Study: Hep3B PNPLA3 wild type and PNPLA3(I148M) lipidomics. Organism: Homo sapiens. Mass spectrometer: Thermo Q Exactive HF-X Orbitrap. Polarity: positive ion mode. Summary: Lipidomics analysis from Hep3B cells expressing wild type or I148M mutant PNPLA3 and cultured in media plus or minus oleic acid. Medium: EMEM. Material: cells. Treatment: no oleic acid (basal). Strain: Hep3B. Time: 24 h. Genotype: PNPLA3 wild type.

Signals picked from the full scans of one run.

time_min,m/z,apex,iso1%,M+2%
21.88,509.4749,7.2e5,-,-
21.90,1896.7444,3.9e6,160,-
21.90,752.6398,1.7e6,-,-
21.90,591.5702,8.3e5,-,-
21.90,367.3355,7.2e5,-,-
21.90,1288.1315,7.1e5,-,-
21.90,1937.7774,6.4e5,-,-
21.91,751.6364,2.1e6,-,-
21.91,865.8415,1.3e6,-,-
21.91,663.6400,6.6e5,-,-
21.91,1995.8542,5.8e5,173,-
21.93,1007.8406,2.2e6,59,-
21.93,603.5346,1.6e6,46,-
21.93,1008.8962,1.6e6,91,-
21.93,838.8209,1.4e6,-,-
21.93,904.8304,6.8e5,-,-
21.93,1312.1886,5.6e5,-,-
21.95,1014.9298,4.7e6,35,-
21.95,1010.9099,3.8e6,72,-
21.95,1042.9351,2.6e6,72,-
21.95,668.6168,2.1e6,-,-
21.95,1281.2172,1.9e6,98,43
21.95,977.9155,9.0e5,-,-
21.95,879.8176,8.4e5,-,-
21.96,981.8237,6.1e6,67,19
21.96,577.5187,5.6e6,41,-
21.96,1903.7597,4.7e6,163,107
21.96,1929.7727,2.2e6,175,-
21.96,969.6563,1.4e6,-,-
21.96,952.2487,1.4e6,-,-
21.96,953.2373,1.0e6,-,-
21.96,970.6760,9.5e5,-,-
21.96,240.2262,8.2e5,-,-
21.96,1062.9527,5.9e5,-,-
21.96,240.4703,5.8e5,-,-
21.96,718.6158,5.6e5,-,-
21.98,1016.9197,7.2e6,56,30
21.98,1003.9444,1.5e6,-,-
21.98,702.5382,1.0e6,41,-
21.98,240.2190,9.9e5,-,-
